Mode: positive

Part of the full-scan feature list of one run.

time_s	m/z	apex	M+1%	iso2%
404	272.656	4.2e3	-	-
404	477.287	4.1e3	-	-
404	371.766	3.5e3	-	-
404	280.297	3.7e3	-	-
405	507.360	6.2e3	-	-
405	634.450	5.7e3	33	-
405	528.343	4.7e3	21	-
405	428.340	3.4e3	-	-
406	167.012	8.4e3	-	-
406	426.357	6.1e3	-	-
406	604.402	4.5e3	31	-
406	590.426	7.3e3	31	-
406	516.305	6.0e3	25	-
406	604.409	5.1e3	-	-
406	343.286	4.2e3	-	-
407	476.311	4.3e3	-	-
407	489.226	3.1e3	-	-
407	81.521	1.7e4	-	-
407	255.945	7.0e3	-	-
407	266.641	5.1e3	31	-
407	353.306	3.1e3	-	-
407	546.398	7.3e3	28	-
407	133.063	3.6e3	-	-
408	313.274	1.5e4	21	-
408	558.352	1.4e4	28	-
408	523.234	1.1e4	26	-
408	507.268	1.0e4	-	-
408	534.391	5.3e3	24	-
408	232.927	3.7e3	-	-
408	449.275	2.6e4	20	-
408	512.306	9.7e3	26	-
408	533.388	8.4e3	-	-
408	394.270	7.8e3	28	-
408	450.285	5.9e3	-	-
408	262.120	5.4e3	-	-
408	485.235	5.1e3	-	-
408	264.644	5.0e3	-	-
408	528.277	3.9e3	37	-
408	371.769	3.8e3	-	-
408	301.076	3.4e3	-	-
408	372.283	3.2e3	-	-
408	158.027	1.8e4	-	-
408	287.662	9.3e3	30	-
408	128.019	7.5e3	-	-
408	341.266	4.4e3	-	-
409	134.117	6.5e3	-	-
409	184.003	5.8e3	-	-
409	239.966	5.5e3	-	-
409	560.380	4.3e3	32	-
409	214.918	2.4e4	-	-
409	143.996	1.3e4	-	-
409	225.911	5.6e3	16	-
409	502.373	4.5e3	30	-
409	272.933	4.0e3	-	-
409	463.307	3.8e3	-	-
409	110.009	8.5e3	-	-
409	217.104	4.7e3	-	-
409	215.092	4.2e3	-	-
409	362.239	3.3e3	-	-
410	371.764	3.7e3	-	-
410	762.587	3.1e3	-	-
410	142.978	1.4e4	-	-
410	375.249	5.0e3	19	-
410	419.274	4.9e3	27	-
410	234.040	4.1e3	-	-
410	463.300	3.9e3	-	-
410	458.344	3.3e3	-	-
411	245.635	2.7e4	-	-
411	447.218	1.2e4	21	-
411	280.297	7.7e3	18	-
411	470.234	4.8e3	-	-
411	488.241	3.9e3	34	-
411	508.234	3.6e3	-	-
411	553.256	3.2e3	-	-
411	229.142	3.1e3	-	-
411	452.530	2.9e4	-	-
411	472.395	4.5e3	30	-
411	360.361	1.3e4	24	-
411	574.386	1.2e4	29	-
411	370.270	4.3e3	-	-
412	324.289	7.7e3	25	-
412	346.270	6.3e3	-	-
412	596.366	4.9e3	37	-
412	494.360	1.5e4	-	-
412	496.374	7.7e3	-	-
412	516.350	5.4e3	-	-
412	391.281	4.8e3	33	-
413	526.286	6.5e3	24	-
413	431.254	5.4e3	24	-
413	650.227	3.1e3	37	-
413	482.550	2.4e4	-	-
413	477.230	2.0e4	-	-
413	566.276	8.9e3	29	-
413	518.255	5.5e3	-	-
413	310.310	4.9e3	31	-
413	588.257	4.8e3	-	-
413	832.583	4.2e3	-	-
413	538.244	7.4e3	23	45
413	501.296	7.0e3	-	-
413	269.643	3.9e3	-	-
